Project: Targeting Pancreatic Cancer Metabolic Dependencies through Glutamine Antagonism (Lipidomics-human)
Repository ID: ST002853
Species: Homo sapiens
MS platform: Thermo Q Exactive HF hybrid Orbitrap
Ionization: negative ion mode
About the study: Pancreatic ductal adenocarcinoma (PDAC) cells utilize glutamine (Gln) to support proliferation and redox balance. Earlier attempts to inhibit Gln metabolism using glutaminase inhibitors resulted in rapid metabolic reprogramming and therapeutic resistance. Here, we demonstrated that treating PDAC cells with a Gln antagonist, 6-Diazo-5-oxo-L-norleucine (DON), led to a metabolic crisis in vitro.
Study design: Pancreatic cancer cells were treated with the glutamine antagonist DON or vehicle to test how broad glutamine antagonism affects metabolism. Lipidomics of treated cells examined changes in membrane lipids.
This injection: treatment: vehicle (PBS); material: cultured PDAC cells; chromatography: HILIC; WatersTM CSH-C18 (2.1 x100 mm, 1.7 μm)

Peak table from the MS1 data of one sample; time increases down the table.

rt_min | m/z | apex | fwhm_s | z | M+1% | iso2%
25.60 | 77.7512 | 2.0e4 | 7 | - | - | -
25.63 | 260.8787 | 5.6e4 | 23 | - | - | -
25.63 | 320.8332 | 2.2e4 | 48 | - | - | -
25.65 | 156.9385 | 6.8e4 | 6 | - | - | -
25.65 | 342.8241 | 3.3e4 | 21 | - | - | -
25.65 | 72.9572 | 2.8e4 | 6 | - | - | -
25.65 | 121.4795 | 2.0e4 | 9 | - | - | -
25.67 | 91.0051 | 2.5e4 | 31 | - | - | -
25.67 | 169.0967 | 2.5e4 | 23 | - | - | -
25.67 | 77.7737 | 1.9e4 | 10 | - | - | -
25.70 | 90.9546 | 7.9e4 | 21 | - | - | -
25.72 | 376.7994 | 2.9e4 | 41 | - | - | -
25.75 | 116.9814 | 7.1e4 | 9 | - | - | -
25.75 | 114.9365 | 5.2e4 | 10 | - | - | -
25.75 | 94.9964 | 5.2e4 | 10 | - | - | -
25.75 | 398.7903 | 2.2e4 | 20 | - | - | -
25.77 | 182.9303 | 5.7e4 | 17 | - | - | -
25.77 | 222.8843 | 4.7e4 | 30 | - | - | -
25.77 | 156.9122 | 3.6e4 | 7 | - | - | -
25.80 | 116.9352 | 7.6e4 | 27 | - | - | -
25.80 | 94.9624 | 5.5e4 | 10 | - | - | -
25.80 | 496.7095 | 2.5e4 | 21 | - | - | -
25.80 | 236.9259 | 2.4e4 | 10 | - | - | -
25.82 | 72.9570 | 4.6e4 | 7 | - | - | -
25.82 | 96.0010 | 3.5e4 | 10 | - | - | -
25.82 | 278.8505 | 2.4e4 | 25 | - | - | -
25.82 | 121.5252 | 2.3e4 | 11 | - | - | -
25.82 | 77.7512 | 2.1e4 | 14 | - | - | -
25.82 | 112.0506 | 1.8e4 | 14 | - | - | -
25.82 | 95.0080 | 1.8e4 | 7 | - | - | -
25.84 | 90.9856 | 7.5e4 | 10 | - | - | -
25.84 | 90.9541 | 7.0e4 | 25 | - | - | -
25.84 | 72.9796 | 5.9e4 | 10 | - | - | -
25.84 | 121.4818 | 2.3e4 | 16 | - | - | -
25.84 | 134.9143 | 2.1e4 | 24 | - | - | -
25.84 | 212.9048 | 2.0e4 | 24 | - | - | -
25.84 | 84.0078 | 1.8e4 | 37 | - | - | -
25.87 | 374.7721 | 9.7e4 | 15 | - | - | -
25.87 | 125.8986 | 4.3e4 | 18 | - | - | -
25.87 | 336.8165 | 3.8e4 | 17 | - | - | -
